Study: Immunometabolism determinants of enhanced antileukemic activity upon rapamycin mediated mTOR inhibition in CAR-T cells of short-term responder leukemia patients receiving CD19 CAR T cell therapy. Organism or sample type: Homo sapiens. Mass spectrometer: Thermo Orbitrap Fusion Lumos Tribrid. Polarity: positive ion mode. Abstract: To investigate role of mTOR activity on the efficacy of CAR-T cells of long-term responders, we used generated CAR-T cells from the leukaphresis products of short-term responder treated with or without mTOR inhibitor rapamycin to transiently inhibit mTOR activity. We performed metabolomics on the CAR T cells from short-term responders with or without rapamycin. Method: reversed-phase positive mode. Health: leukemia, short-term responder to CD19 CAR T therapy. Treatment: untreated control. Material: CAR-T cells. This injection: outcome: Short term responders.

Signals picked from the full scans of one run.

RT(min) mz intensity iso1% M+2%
9.08 215.060 2.9e5 - -
9.09 252.002 1.5e6 - -
9.09 232.059 6.5e5 - -
9.09 373.173 4.8e5 - -
9.09 381.064 3.1e5 - -
9.09 216.081 3.1e5 - -
9.10 224.007 3.6e5 - -
9.10 274.050 3.5e5 - -
9.10 233.023 3.3e5 - -
9.10 532.134 3.2e5 - -
9.11 501.158 2.2e6 8 7
9.11 329.121 2.1e6 - -
9.11 172.059 2.0e6 - -
9.11 510.152 1.8e6 5 -
9.11 248.098 1.3e6 - -
9.11 256.039 1.1e6 - -
9.11 357.071 1.1e6 - -
9.11 361.083 8.4e5 - -
9.11 356.080 7.6e5 - -
9.11 304.087 6.9e5 - -
9.11 140.068 6.4e5 - -
9.11 146.060 5.6e5 - -
9.11 265.034 5.5e5 - -
9.11 342.107 5.2e5 - -
9.11 302.196 5.1e5 17 -
9.11 181.064 5.1e5 - -
9.11 125.538 4.9e5 - -
9.11 479.210 4.3e5 - -
9.11 134.071 4.0e5 - -
9.11 259.094 3.8e5 - -
9.11 348.124 3.8e5 - -
9.11 144.081 3.5e5 - -
9.11 289.035 3.5e5 - -
9.11 363.078 3.5e5 - -
9.11 354.080 3.3e5 - -
9.11 223.049 3.3e5 - -
9.11 116.061 3.3e5 - -
9.11 357.087 3.2e5 - -
9.11 252.027 3.2e5 - -
9.11 366.095 3.2e5 - -
